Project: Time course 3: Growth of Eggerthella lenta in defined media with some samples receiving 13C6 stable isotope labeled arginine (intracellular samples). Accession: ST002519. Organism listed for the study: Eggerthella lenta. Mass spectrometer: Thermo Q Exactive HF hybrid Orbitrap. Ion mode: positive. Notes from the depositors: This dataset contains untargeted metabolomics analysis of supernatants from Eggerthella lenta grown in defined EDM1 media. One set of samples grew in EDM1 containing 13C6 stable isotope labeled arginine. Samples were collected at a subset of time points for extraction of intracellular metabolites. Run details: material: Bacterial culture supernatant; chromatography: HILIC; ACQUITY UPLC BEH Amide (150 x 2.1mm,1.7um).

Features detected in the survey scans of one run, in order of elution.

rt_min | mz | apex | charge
1.60 | 196.1800 | 2.0e5 | -
1.60 | 332.3161 | 1.7e5 | 1
1.60 | 283.0746 | 1.7e5 | -
1.60 | 302.2693 | 1.2e5 | -
1.60 | 213.2075 | 1.0e5 | -
1.60 | 153.0912 | 1.0e5 | -
1.60 | 214.9776 | 9.9e4 | -
1.60 | 152.1073 | 8.8e4 | -
1.60 | 74.0848 | 8.6e4 | -
1.60 | 125.0964 | 8.6e4 | -
1.60 | 196.1191 | 7.7e4 | -
1.60 | 187.1521 | 5.9e4 | -
1.60 | 114.9352 | 5.4e4 | -
1.60 | 127.0868 | 4.9e4 | -
1.60 | 155.1181 | 4.9e4 | -
1.60 | 208.1699 | 4.7e4 | -
1.60 | 198.1351 | 4.3e4 | -
1.60 | 293.8829 | 4.3e4 | -
1.60 | 84.9458 | 3.8e4 | -
1.61 | 140.9669 | 7.5e4 | -
1.61 | 196.1838 | 6.7e4 | -
1.61 | 110.0602 | 6.0e4 | -
1.61 | 144.9926 | 5.5e4 | -
1.61 | 178.9906 | 5.1e4 | -
1.61 | 360.8202 | 5.1e4 | -
1.61 | 161.9735 | 5.0e4 | -
1.61 | 281.2702 | 4.0e4 | -
1.61 | 145.0974 | 4.0e4 | -
1.62 | 354.9324 | 1.7e5 | -
1.62 | 219.0481 | 4.6e4 | -
1.63 | 214.0671 | 2.7e5 | -
1.63 | 196.1553 | 1.1e5 | -
1.63 | 214.2046 | 7.1e4 | -
1.63 | 73.0649 | 6.5e4 | -
1.63 | 130.0501 | 6.0e4 | -
1.63 | 143.1262 | 5.7e4 | -
1.63 | 390.7977 | 5.0e4 | -
1.63 | 179.0644 | 4.4e4 | -
1.64 | 195.1232 | 3.9e5 | 1
1.64 | 214.0340 | 3.2e5 | -
1.64 | 224.9886 | 1.1e5 | -
1.64 | 183.0010 | 7.6e4 | -
1.64 | 221.9939 | 6.8e4 | -
1.64 | 223.0545 | 5.6e4 | -
1.64 | 258.8860 | 5.1e4 | -
1.64 | 142.4351 | 4.7e4 | -
1.64 | 290.9129 | 4.6e4 | -
1.65 | 197.1682 | 7.6e4 | -
1.65 | 194.1181 | 5.9e4 | -
1.66 | 141.9525 | 3.6e5 | -
1.66 | 102.0550 | 1.1e5 | -
1.66 | 182.9986 | 1.0e5 | -
1.66 | 99.0554 | 6.4e4 | -
1.66 | 84.0445 | 5.4e4 | -
1.66 | 476.3072 | 4.4e4 | -
1.66 | 100.0394 | 4.0e4 | -
1.66 | 133.0973 | 3.7e4 | -
1.67 | 74.1086 | 1.0e5 | -
1.67 | 141.9908 | 8.6e4 | -
1.67 | 99.9693 | 8.5e4 | -
1.67 | 356.0443 | 6.2e4 | -
1.67 | 410.8034 | 5.4e4 | -
1.67 | 536.7281 | 4.6e4 | -
1.67 | 218.0911 | 4.4e4 | -
1.67 | 168.1234 | 4.0e4 | -
1.68 | 151.0967 | 1.3e5 | -
1.68 | 109.0225 | 5.3e4 | -
1.69 | 99.0137 | 7.7e4 | -
1.69 | 167.1588 | 5.4e4 | -
1.69 | 137.9986 | 4.5e4 | -
1.70 | 140.9915 | 9.2e4 | -
1.70 | 97.9652 | 7.4e4 | -
1.70 | 123.0554 | 6.5e4 | -
1.70 | 284.2070 | 4.8e4 | -
1.71 | 208.1699 | 4.6e4 | -
1.72 | 256.1760 | 3.1e5 | -
1.72 | 140.9668 | 8.4e4 | -
1.72 | 245.2667 | 6.6e4 | -
1.72 | 125.0904 | 3.7e4 | -
1.72 | 394.3527 | 3.5e4 | -
1.73 | 213.2130 | 1.7e5 | -
1.73 | 99.0136 | 8.5e4 | -
1.73 | 182.9384 | 6.9e4 | -
1.73 | 158.1370 | 4.0e4 | -
1.74 | 96.9610 | 2.1e5 | -
1.74 | 187.9812 | 6.5e4 | -
1.74 | 171.1856 | 4.3e4 | -
1.75 | 156.1022 | 2.3e5 | -
1.75 | 214.1158 | 1.5e5 | -
1.75 | 128.1072 | 9.3e4 | -
1.76 | 146.0601 | 1.5e5 | -
1.76 | 174.1128 | 1.3e5 | -
1.76 | 302.9162 | 5.4e4 | -
1.76 | 286.2741 | 4.2e4 | -
1.77 | 283.1753 | 1.4e5 | -
1.77 | 314.0147 | 5.8e4 | -
1.78 | 214.0299 | 3.1e5 | -
1.78 | 99.9693 | 8.5e4 | -
1.78 | 218.1536 | 5.0e4 | -
1.79 | 196.1560 | 1.1e5 | -
